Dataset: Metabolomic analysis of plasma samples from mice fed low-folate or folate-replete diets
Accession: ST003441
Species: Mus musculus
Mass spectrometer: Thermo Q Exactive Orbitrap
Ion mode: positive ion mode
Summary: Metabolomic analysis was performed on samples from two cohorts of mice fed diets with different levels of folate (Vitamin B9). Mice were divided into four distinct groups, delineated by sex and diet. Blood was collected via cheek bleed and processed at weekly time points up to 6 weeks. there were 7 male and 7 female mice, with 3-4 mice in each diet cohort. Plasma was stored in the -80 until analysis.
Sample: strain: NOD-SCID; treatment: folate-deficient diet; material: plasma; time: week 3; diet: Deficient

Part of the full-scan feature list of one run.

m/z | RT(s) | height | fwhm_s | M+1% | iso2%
781.555 | 95 | 5.3e6 | 17 | - | -
135.102 | 95 | 5.3e6 | 9 | - | -
830.568 | 95 | 5.0e6 | 15 | 59 | -
804.552 | 95 | 5.0e6 | 16 | 48 | -
665.498 | 95 | 1.8e6 | 8 | 63 | -
854.567 | 95 | 1.6e6 | 16 | 55 | -
89.616 | 95 | 1.5e6 | 8 | - | -
578.436 | 95 | 1.4e6 | 9 | 104 | -
549.416 | 95 | 1.0e6 | 12 | 69 | -
520.395 | 95 | 9.8e5 | 8 | 52 | -
856.581 | 95 | 8.7e5 | 14 | 49 | -
806.568 | 97 | 1.1e8 | 17 | 52 | -
89.618 | 97 | 5.3e6 | 8 | - | -
87.510 | 97 | 2.2e6 | 7 | - | -
644.493 | 97 | 1.6e6 | 13 | 37 | -
770.566 | 97 | 1.4e6 | 12 | 45 | -
84.394 | 97 | 1.2e6 | 9 | - | -
764.520 | 97 | 1.1e6 | 13 | 56 | -
820.583 | 97 | 1.0e6 | 20 | 59 | -
832.584 | 98 | 1.7e7 | 17 | 60 | -
89.729 | 98 | 2.7e6 | 16 | - | -
768.587 | 98 | 1.8e6 | 20 | 44 | 24
792.587 | 98 | 1.4e6 | 16 | 46 | -
860.613 | 98 | 1.3e6 | 17 | 54 | -
89.953 | 98 | 8.8e5 | 8 | - | -
758.567 | 99 | 2.3e8 | 21 | 48 | -
782.567 | 99 | 1.3e8 | 20 | 49 | -
784.582 | 99 | 8.7e7 | 20 | 46 | -
810.599 | 99 | 7.7e7 | 21 | 50 | 29
808.581 | 99 | 4.8e7 | 18 | 42 | -
834.599 | 99 | 3.1e7 | 20 | 54 | 25
84.284 | 99 | 1.2e7 | 18 | - | -
780.552 | 99 | 1.1e7 | 18 | - | -
86.951 | 99 | 6.4e6 | 14 | - | -
399.250 | 99 | 5.9e6 | 14 | 16 | -
757.555 | 99 | 5.8e6 | 18 | - | -
84.396 | 99 | 5.6e6 | 17 | - | -
732.551 | 99 | 3.6e6 | 18 | - | -
90.066 | 99 | 3.6e6 | 17 | - | -
87.175 | 99 | 3.5e6 | 20 | - | -
